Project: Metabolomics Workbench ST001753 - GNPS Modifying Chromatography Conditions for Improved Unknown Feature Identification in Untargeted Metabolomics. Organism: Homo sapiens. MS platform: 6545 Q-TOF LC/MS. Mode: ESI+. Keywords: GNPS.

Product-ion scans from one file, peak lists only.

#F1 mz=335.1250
m/e;Int.
57.069;207
67.055;280
90.977;327
201.813;174
215.066;155
219.169;84
221.281;126
303.221;209
305.032;148
335.124;999

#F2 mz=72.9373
m/e;Int.
41.040;258
42.033;65
43.054;199
44.049;259
45.033;602
46.066;63
55.935;225
58.040;36
58.058;22
72.937;999

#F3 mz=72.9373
m/e;Int.
41.013;113
42.033;168
43.018;219
44.050;392
45.034;599
45.070;29
45.344;18
55.935;871
55.963;17
72.937;999

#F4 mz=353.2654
m/e;Int.
55.053;360
90.976;876
100.073;306
158.965;281
176.923;541
271.095;600
321.127;916
321.197;538
321.233;425
353.267;999

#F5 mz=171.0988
m/e;Int.
52.940;999
55.053;186
61.040;753
61.077;36
69.071;45
89.069;96
97.048;197
97.937;443
97.965;48
143.090;132

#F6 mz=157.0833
m/e;Int.
52.947;462
55.054;809
55.084;24
56.964;208
83.931;101
92.054;64
92.967;365
96.937;999
112.085;203
112.106;14

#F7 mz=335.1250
m/e;Int.
96.088;144
105.070;347
189.129;472
220.935;368
220.975;18
279.059;437
303.076;66
303.125;326
303.339;57
335.126;999

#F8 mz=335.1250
m/e;Int.
83.012;184
90.976;436
91.051;144
139.041;95
154.984;89
214.040;146
221.225;147
226.894;96
258.998;244
335.125;999

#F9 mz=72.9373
m/e;Int.
41.038;145
42.035;112
43.038;19
44.050;313
44.174;16
45.034;925
45.071;15
55.934;334
57.057;27
72.937;999

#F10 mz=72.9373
m/e;Int.
41.038;117
43.017;74
44.012;68
44.049;73
45.034;505
45.053;93
55.934;335
56.138;15
72.937;999

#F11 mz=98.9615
m/e;Int.
62.963;188
69.032;136
69.057;11
70.942;143
80.973;999

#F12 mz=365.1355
m/e;Int.
92.981;213
121.047;89
121.102;103
230.791;112
235.195;54
241.232;253
243.103;64
253.183;139
262.209;98
365.133;999

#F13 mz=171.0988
m/e;Int.
46.064;312
83.047;827
93.058;240
93.967;999
94.002;45
97.937;97
98.934;456
98.962;408
143.085;994

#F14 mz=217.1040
m/e;Int.
55.934;213
80.947;308
124.894;182
135.066;370
138.906;46
138.918;26
140.872;411
156.866;999
184.855;293
186.917;141

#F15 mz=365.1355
m/e;Int.
64.979;44
101.115;97
126.051;93
135.000;115
203.053;21
311.204;91
320.223;75
333.125;91
347.170;30
365.133;999

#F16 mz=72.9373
m/e;Int.
41.039;260
42.034;271
43.018;160
43.036;78
44.050;484
45.033;677
55.935;396
55.957;135
58.029;79
72.937;999

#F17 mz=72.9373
m/e;Int.
41.040;331
42.034;619
43.018;415
44.050;797
45.034;817
45.053;128
55.042;117
55.935;940
56.050;129
72.937;999

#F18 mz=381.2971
m/e;Int.
73.039;165
90.975;80
107.071;69
127.106;25
205.191;90
294.058;104
349.200;57
349.239;34
359.418;34
381.296;999

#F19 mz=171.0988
m/e;Int.
45.034;980
53.948;984
54.946;220
79.954;645
93.966;706
94.974;775
97.100;999
97.935;232
111.907;676
112.956;336

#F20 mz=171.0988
m/e;Int.
52.948;813
67.950;628
73.040;830
73.068;64
80.946;111
94.973;174
97.010;103
97.935;999
98.941;132
139.071;321

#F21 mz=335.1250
m/e;Int.
64.977;222
87.060;673
108.086;449
166.870;168
252.871;302
261.869;320
262.144;109
303.199;161
318.198;71
335.123;999

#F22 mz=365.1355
m/e;Int.
90.976;207
92.978;102
151.052;75
181.007;35
184.892;16
185.038;19
240.225;33
307.269;171
333.168;82
365.133;999

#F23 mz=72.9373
m/e;Int.
41.039;305
42.035;27
43.019;33
44.049;147
45.015;199
45.034;661
55.934;938
57.058;168
60.059;24
72.937;999

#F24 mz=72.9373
m/e;Int.
41.039;267
43.018;196
43.054;146
44.048;114
44.997;133
45.033;961
55.935;880
56.090;19
57.057;115
72.937;999

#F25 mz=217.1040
m/e;Int.
55.933;699
71.927;941
80.947;313
84.937;776
124.070;368
152.873;197
156.866;999
157.181;144
157.866;355
169.857;262

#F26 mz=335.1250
m/e;Int.
74.095;32
85.100;103
90.975;297
154.987;50
156.055;162
156.986;47
231.942;61
303.235;117
317.098;68
335.126;999

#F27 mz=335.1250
m/e;Int.
91.050;86
173.092;46
189.024;14
233.149;96
258.995;25
303.221;13
335.125;999

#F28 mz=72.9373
m/e;Int.
41.038;49
42.034;417
43.018;218
44.050;248
44.204;30
45.034;959
45.281;76
55.935;999
56.050;63
72.937;854

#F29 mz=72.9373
m/e;Int.
42.035;43
43.018;251
44.049;68
45.015;110
45.033;286
45.052;141
55.934;434
56.050;29
57.057;81
72.936;999

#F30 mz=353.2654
m/e;Int.
64.015;122
73.040;736
80.947;129
90.977;358
125.022;174
149.108;195
149.129;253
193.084;139
217.075;191
353.266;999

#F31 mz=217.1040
m/e;Int.
55.053;37
80.947;278
84.936;118
88.978;124
140.877;77
156.867;251
157.127;42
167.856;401
174.089;184
217.104;999

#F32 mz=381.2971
m/e;Int.
90.973;145
121.098;83
147.079;342
228.152;365
251.128;260
317.060;276
333.048;164
335.109;233
347.187;122
381.295;999

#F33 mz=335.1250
m/e;Int.
88.979;114
90.973;63
143.084;75
163.076;332
226.087;198
242.911;121
279.058;59
303.120;97
305.037;223
335.123;999

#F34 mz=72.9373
m/e;Int.
41.035;30
43.018;159
43.038;103
44.997;149
45.034;747
45.241;18
45.321;17
55.934;964
55.962;29
72.937;999

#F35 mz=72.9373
m/e;Int.
41.037;67
42.033;292
43.018;323
43.428;40
44.050;180
45.034;833
46.065;150
55.934;660
57.055;38
72.937;999

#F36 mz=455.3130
m/e;Int.
64.977;100
95.047;77
111.043;157
141.051;98
174.861;45
327.209;50
363.789;31
365.777;43
387.184;48
455.311;999

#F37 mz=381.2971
m/e;Int.
73.038;93
83.009;129
99.043;152
157.134;165
176.014;188
290.792;97
304.358;155
307.334;227
310.905;147
381.297;999

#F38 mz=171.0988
m/e;Int.
53.939;573
72.086;566
86.944;839
93.972;43
98.934;310
99.098;999

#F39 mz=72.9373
m/e;Int.
41.111;19
42.035;227
42.999;90
43.018;288
45.034;599
46.065;66
55.934;999
55.962;10
72.937;663

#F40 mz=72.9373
m/e;Int.
41.039;452
42.596;28
43.018;274
44.050;534
45.010;51
45.034;999
45.058;51
55.054;154
55.935;694
72.937;876

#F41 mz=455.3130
m/e;Int.
105.067;37
239.139;23
276.115;28
315.156;38
318.999;46
320.112;24
364.790;122
384.327;20
410.777;24
455.310;999

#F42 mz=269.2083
m/e;Int.
61.040;452
73.041;510
83.084;784
101.070;330
127.114;320
145.099;499
151.144;386
237.110;341
252.960;891
269.208;999

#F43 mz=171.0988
m/e;Int.
52.048;43
53.940;216
68.025;109
93.972;182
94.973;476
96.936;230
97.938;999
97.975;39
126.949;409
137.962;368

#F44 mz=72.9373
m/e;Int.
41.038;145
42.444;42
43.018;159
43.054;129
44.049;251
45.033;542
46.065;197
55.934;654
57.030;147
72.937;999

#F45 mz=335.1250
m/e;Int.
57.071;133
64.976;142
70.072;65
89.056;79
90.975;150
91.053;77
258.992;225
263.155;70
288.062;129
335.122;999

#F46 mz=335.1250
m/e;Int.
58.074;292
64.977;68
90.976;610
115.053;170
193.080;94
200.064;301
221.110;118
258.985;124
303.032;250
335.127;999

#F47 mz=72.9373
m/e;Int.
41.039;132
43.018;71
44.048;32
44.996;78
45.034;401
45.052;116
45.209;31
55.934;999
55.963;13
72.937;782

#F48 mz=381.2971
m/e;Int.
74.097;541
85.101;525
186.902;110
205.195;161
261.198;181
293.762;497
297.782;59
302.787;103
323.235;208
381.296;999

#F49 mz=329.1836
m/e;Int.
64.979;116
111.016;236
111.079;114
117.070;180
123.016;128
149.065;116
175.107;149
206.918;115
241.154;420
329.182;999

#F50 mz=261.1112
m/e;Int.
41.039;239
45.034;49
71.086;187
140.870;999
149.093;215
156.889;39
157.897;146
162.924;97
166.862;89
184.864;508

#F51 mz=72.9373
m/e;Int.
41.039;191
41.178;25
44.049;129
45.033;711
45.164;29
55.055;137
55.935;441
57.886;12
58.063;29
72.937;999

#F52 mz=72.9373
m/e;Int.
41.038;280
41.118;40
44.049;236
45.034;999
45.057;37
45.183;27
55.052;94
55.934;832
72.937;929

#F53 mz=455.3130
m/e;Int.
90.977;49
183.062;41
193.082;40
197.079;48
280.945;45
319.792;84
329.170;62
380.781;39
409.791;70
455.313;999

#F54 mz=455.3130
m/e;Int.
103.130;83
121.064;53
255.187;59
281.137;40
315.120;29
315.156;28
319.796;60
364.787;64
381.811;100
455.311;999

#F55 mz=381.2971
m/e;Int.
64.975;162
90.977;218
107.083;458
149.057;300
214.898;326
302.253;272
313.179;160
349.105;265
349.240;153
381.297;999

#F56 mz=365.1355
m/e;Int.
64.976;70
83.083;41
110.076;86
163.070;95
167.089;53
203.050;101
217.117;93
253.011;71
321.148;54
365.135;999

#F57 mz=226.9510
m/e;Int.
46.986;46
90.976;999
93.071;81
97.101;49
113.107;104
123.077;68
151.073;37
166.864;105
167.018;134
170.865;105

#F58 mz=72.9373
m/e;Int.
41.039;72
43.017;90
44.050;87
45.034;541
46.066;24
55.934;999
56.051;22
56.070;25
70.066;59
72.937;487

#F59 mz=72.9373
m/e;Int.
41.039;108
42.034;302
44.049;230
45.013;67
45.034;999
55.934;259
56.049;152
57.056;129
58.042;50
72.937;948

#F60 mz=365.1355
m/e;Int.
203.053;108
243.100;204
257.861;78
265.155;77
307.148;141
320.825;85
332.959;111
333.203;124
347.112;94
365.136;999
